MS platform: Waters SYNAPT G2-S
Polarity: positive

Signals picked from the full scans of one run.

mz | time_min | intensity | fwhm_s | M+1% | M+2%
216.097 | 4.90 | 1.3e2 | 6 | - | -
181.105 | 4.91 | 2.1e2 | 8 | - | -
182.956 | 4.92 | 4.0e2 | 6 | - | -
174.143 | 4.92 | 2.7e2 | 3 | - | -
413.271 | 4.92 | 1.7e2 | 21 | - | -
130.060 | 4.92 | 2.6e2 | 5 | - | -
284.237 | 4.92 | 2.5e2 | 9 | - | -
312.325 | 4.92 | 2.4e2 | 9 | - | -
301.083 | 4.92 | 1.5e2 | 5 | - | -
98.963 | 4.92 | 1.5e2 | 8 | - | -
98.979 | 4.92 | 1.4e2 | 6 | - | -
140.063 | 4.92 | 1.3e2 | 3 | - | -
156.957 | 4.92 | 1.2e2 | 9 | - | -
89.065 | 4.92 | 1.2e2 | 4 | - | -
192.943 | 4.93 | 3.6e2 | 12 | - | -
126.980 | 4.93 | 1.8e2 | 18 | - | -
157.998 | 4.93 | 1.4e2 | 10 | - | -
100.950 | 4.95 | 3.1e2 | 6 | - | -
192.142 | 4.95 | 2.8e2 | 11 | - | -
114.964 | 4.95 | 2.7e2 | 6 | - | -
133.080 | 4.95 | 2.4e2 | 4 | - | -
187.121 | 4.95 | 1.3e2 | 18 | - | -
145.029 | 4.95 | 1.0e2 | 6 | - | -
193.145 | 4.95 | 9.1e1 | 9 | - | -
236.936 | 4.96 | 1.9e2 | 8 | - | -
195.119 | 4.98 | 4.1e2 | 8 | - | -
112.949 | 4.98 | 3.1e2 | 5 | - | -
233.076 | 4.98 | 3.0e2 | 9 | - | -
284.297 | 5.01 | 4.0e2 | 6 | - | -
139.983 | 5.01 | 3.4e2 | 10 | - | -
131.924 | 5.01 | 2.5e2 | 19 | - | -
177.121 | 5.01 | 1.5e2 | 11 | - | -
138.957 | 5.01 | 1.3e2 | 7 | - | -
89.932 | 5.01 | 1.3e2 | 8 | - | -
78.977 | 5.01 | 7.3e1 | 10 | - | -
284.294 | 5.06 | 4.4e2 | 25 | - | -
293.109 | 5.06 | 1.7e2 | 10 | - | -
192.935 | 5.06 | 1.5e2 | 4 | - | -
140.064 | 5.06 | 1.5e2 | 8 | - | -
109.962 | 5.06 | 1.1e2 | 8 | - | -
195.117 | 5.07 | 3.0e2 | 8 | - | -
161.009 | 5.07 | 1.5e2 | 10 | - | -
177.944 | 5.07 | 1.3e2 | 6 | - | -
197.124 | 5.08 | 2.2e2 | 14 | - | -
138.985 | 5.08 | 1.7e2 | 9 | - | -
179.985 | 5.08 | 1.4e2 | 4 | - | -
179.059 | 5.08 | 1.2e2 | 7 | - | -
312.327 | 5.09 | 3.4e2 | 9 | - | -
277.128 | 5.09 | 1.5e2 | 4 | - | -
144.985 | 5.09 | 1.3e2 | 5 | - | -
141.103 | 5.09 | 1.3e2 | 6 | - | -
270.913 | 5.09 | 1.2e2 | 9 | - | -
170.972 | 5.10 | 3.7e2 | 5 | - | -
127.973 | 5.10 | 2.7e2 | 3 | - | -
170.091 | 5.10 | 2.4e2 | 2 | - | -
199.176 | 5.10 | 1.9e2 | 16 | - | -
179.102 | 5.10 | 1.1e2 | 5 | - | -
174.144 | 5.11 | 1.8e2 | 4 | - | -
241.882 | 5.11 | 1.7e2 | 8 | - | -
92.959 | 5.11 | 1.6e2 | 9 | - | -
258.884 | 5.12 | 2.0e2 | 10 | - | -
112.965 | 5.12 | 7.7e1 | 5 | - | -
144.977 | 5.13 | 1.7e2 | 10 | - | -
140.961 | 5.13 | 1.7e2 | 4 | - | -
219.893 | 5.13 | 1.1e2 | 6 | - | -
190.927 | 5.14 | 3.3e2 | 3 | - | -
195.119 | 5.14 | 2.3e2 | 5 | - | -
309.187 | 5.14 | 1.9e2 | 3 | - | -
140.953 | 5.14 | 1.5e2 | 2 | - | -
236.934 | 5.14 | 1.1e2 | 4 | - | -
141.977 | 5.15 | 3.2e2 | 6 | - | -
302.196 | 5.15 | 2.3e2 | 3 | - | -
122.091 | 5.15 | 1.2e2 | 4 | - | -
429.249 | 5.15 | 2.4e2 | 5 | - | -
192.935 | 5.15 | 2.4e2 | 4 | - | -
100.924 | 5.15 | 1.9e2 | 8 | - | -
125.981 | 5.16 | 3.8e2 | 7 | - | -
116.969 | 5.16 | 2.4e2 | 12 | - | -
293.110 | 5.16 | 1.6e2 | 11 | - | -
114.958 | 5.16 | 1.4e2 | 13 | - | -
201.883 | 5.17 | 1.3e2 | 4 | - | -
186.998 | 5.17 | 9.3e1 | 5 | - | -
485.366 | 5.18 | 4.0e2 | 6 | - | -
136.925 | 5.18 | 2.3e2 | 6 | - | -
140.994 | 5.18 | 1.8e2 | 12 | - | -
98.964 | 5.18 | 1.6e2 | 7 | - | -
223.904 | 5.18 | 1.2e2 | 6 | - | -
295.089 | 5.18 | 1.1e2 | 7 | - | -
126.965 | 5.19 | 3.3e2 | 9 | - | -
268.909 | 5.20 | 3.1e2 | 7 | - | -
136.106 | 5.20 | 2.4e2 | 7 | - | -
383.266 | 5.20 | 1.9e2 | 9 | - | -
131.943 | 5.20 | 1.7e2 | 5 | - | -
173.042 | 5.21 | 3.9e2 | 7 | - | -
94.958 | 5.21 | 2.7e2 | 10 | - | -
233.071 | 5.21 | 1.8e2 | 7 | - | -
368.271 | 5.21 | 1.3e2 | 7 | - | -
168.949 | 5.21 | 1.3e2 | 11 | - | -
103.949 | 5.21 | 8.0e1 | 5 | - | -
156.037 | 5.25 | 3.9e2 | 8 | - | -
